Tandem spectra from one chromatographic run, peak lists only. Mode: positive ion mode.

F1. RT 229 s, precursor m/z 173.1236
101.0368 [59], 102.0461 [73], 103.0519 [62], 104.0491 [235], 115.0527 [359], 116.0526 [146], 117.0562 [289], 117.0688 [140], 118.0642 [466], 120.0574 [49], 128.0491 [1000], 128.1062 [242], 129.0475 [209], 129.0672 [76], 129.1084 [125], 130.0667 [146], 131.0605 [99], 132.0436 [613], 132.0655 [49], 132.1010 [97], 136.1094 [52], 140.0490 [66], 145.0739 [76], 146.0589 [188], 155.0614 [77], 168.0675 [97], 169.0759 [576], 170.0782 [213]

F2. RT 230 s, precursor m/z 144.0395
95.0466 [136], 99.9743 [77], 100.0481 [64], 103.0526 [568], 104.0477 [82], 105.0086 [100], 112.0057 [82], 112.9539 [105], 113.0819 [77], 115.0541 [141], 116.0483 [1000], 117.0542 [227], 118.0632 [341], 123.9914 [109], 128.0485 [141], 129.0439 [64], 131.0454 [159], 131.0582 [100], 141.0551 [68], 142.0652 [41]

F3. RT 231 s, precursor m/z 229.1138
103.0531 [73], 105.0688 [48], 110.0706 [77], 115.0534 [91], 116.0708 [58], 117.0566 [75], 125.0713 [56], 128.0490 [53], 130.0641 [422], 130.0825 [57], 142.0677 [66], 143.0726 [700], 144.0773 [125], 146.0594 [101], 154.0649 [104], 156.0800 [263], 157.0887 [115], 158.0963 [1000], 158.1360 [49], 159.0992 [82], 162.0371 [61], 167.0742 [87], 168.0796 [249], 169.0835 [82], 182.0827 [48], 183.0909 [258], 188.0695 [63], 214.0852 [67]

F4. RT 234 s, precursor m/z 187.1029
97.9883 [47], 103.0528 [49], 112.0620 [115], 116.0485 [620], 117.0542 [63], 118.0646 [82], 128.0491 [81], 144.0438 [1000], 145.0457 [52], 155.1187 [94]

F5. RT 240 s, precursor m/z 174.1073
95.0585 [76], 95.0707 [83], 101.0359 [65], 104.0494 [315], 105.0441 [90], 115.0538 [113], 116.0068 [74], 116.0526 [83], 117.0560 [329], 117.0700 [200], 118.0644 [1000], 119.0681 [97], 120.0516 [74], 128.0474 [471], 128.1068 [124], 129.0452 [152], 129.0685 [120], 130.0634 [209], 132.0436 [881], 132.1018 [74], 138.0912 [67], 146.0587 [211], 146.0829 [78], 147.0671 [62], 148.0221 [85], 154.0688 [65], 155.1087 [74], 172.0891 [69]

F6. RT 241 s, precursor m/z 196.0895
96.0795 [323], 98.0588 [1000], 100.0736 [755], 103.0541 [333], 107.0480 [579], 109.0745 [436], 109.0871 [250], 112.1110 [255], 115.0529 [225], 117.0405 [235], 118.0645 [446], 121.0751 [304], 122.0832 [245], 123.0907 [721], 124.0926 [289], 124.1112 [422], 128.0597 [363], 129.0687 [431], 133.0753 [294], 135.0419 [333], 135.0894 [245], 144.0430 [377], 154.0731 [985], 155.0618 [314], 155.1152 [255], 169.1348 [270], 180.1006 [338], 182.0829 [520]

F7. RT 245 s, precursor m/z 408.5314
116.0697 [215], 195.1122 [56], 196.0935 [109], 197.1292 [52], 211.1441 [44], 213.1231 [1000], 214.1261 [106], 292.1412 [47], 305.1745 [45], 307.1147 [60], 405.1576 [59], 406.1601 [41]

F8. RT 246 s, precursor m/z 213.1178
98.0586 [953], 99.0618 [54], 110.0589 [49], 112.0257 [60], 114.0899 [253], 125.0695 [44], 126.0777 [80], 127.0851 [64], 137.0705 [87], 138.1272 [455], 139.1298 [60], 153.0650 [179], 154.0730 [1000], 155.0769 [104], 155.1534 [194], 183.1485 [356], 184.1515 [52], 194.1162 [41], 211.1437 [454]

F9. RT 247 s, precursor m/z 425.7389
98.0587 [42], 102.0530 [47], 110.0703 [115], 114.0909 [49], 116.0692 [492], 129.1012 [69], 166.0610 [145], 183.1492 [403], 184.1522 [90], 187.1078 [79], 211.1439 [1000], 212.1474 [830], 213.1233 [470], 213.1507 [74], 214.1250 [53], 215.1399 [47], 217.1182 [183], 265.1560 [46], 312.1905 [125]

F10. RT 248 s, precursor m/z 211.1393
98.0587 [730], 99.0618 [55], 110.0589 [43], 112.0252 [67], 114.0903 [273], 125.0701 [41], 126.0774 [58], 127.0856 [73], 137.0705 [58], 138.1269 [461], 153.0651 [176], 154.0730 [1000], 155.0779 [80], 155.1536 [185], 183.1490 [374]

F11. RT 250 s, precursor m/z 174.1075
101.0016 [102], 104.0489 [327], 105.0319 [115], 108.0108 [63], 108.0786 [109], 115.0512 [144], 116.0474 [96], 117.0567 [331], 118.0655 [366], 119.0681 [91], 127.0533 [94], 128.0485 [848], 128.1068 [214], 129.0566 [113], 129.0624 [150], 130.0340 [70], 130.0479 [81], 130.0650 [377], 131.0600 [161], 132.0434 [1000], 132.0666 [137], 132.1015 [623], 133.1020 [163], 140.0366 [72], 144.0430 [216], 145.0788 [113], 146.0589 [373], 155.0580 [96]

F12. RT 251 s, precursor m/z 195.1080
98.0583 [577], 100.0751 [148], 103.0524 [394], 106.0636 [205], 106.9886 [93], 107.0469 [207], 108.0452 [88], 118.0634 [337], 120.0799 [535], 121.0771 [152], 122.0588 [271], 122.0816 [273], 123.0913 [519], 124.1112 [253], 129.0689 [97], 130.0652 [93], 135.0427 [216], 135.0891 [161], 149.1060 [1000], 150.1123 [101], 151.0842 [106], 153.0650 [128], 154.0696 [117], 163.0863 [103], 169.1329 [205], 170.1373 [92], 177.1023 [163], 189.0703 [92]

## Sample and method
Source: Photorhabdus or Xenorhabdus
Mass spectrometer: impact
Preparation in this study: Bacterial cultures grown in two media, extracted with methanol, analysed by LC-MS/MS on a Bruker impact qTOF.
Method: Bruker impact qTOF LC-MS/MS
Material: bacterial culture extract
Extract: methanol
Project: PhotoXeno Thai screen
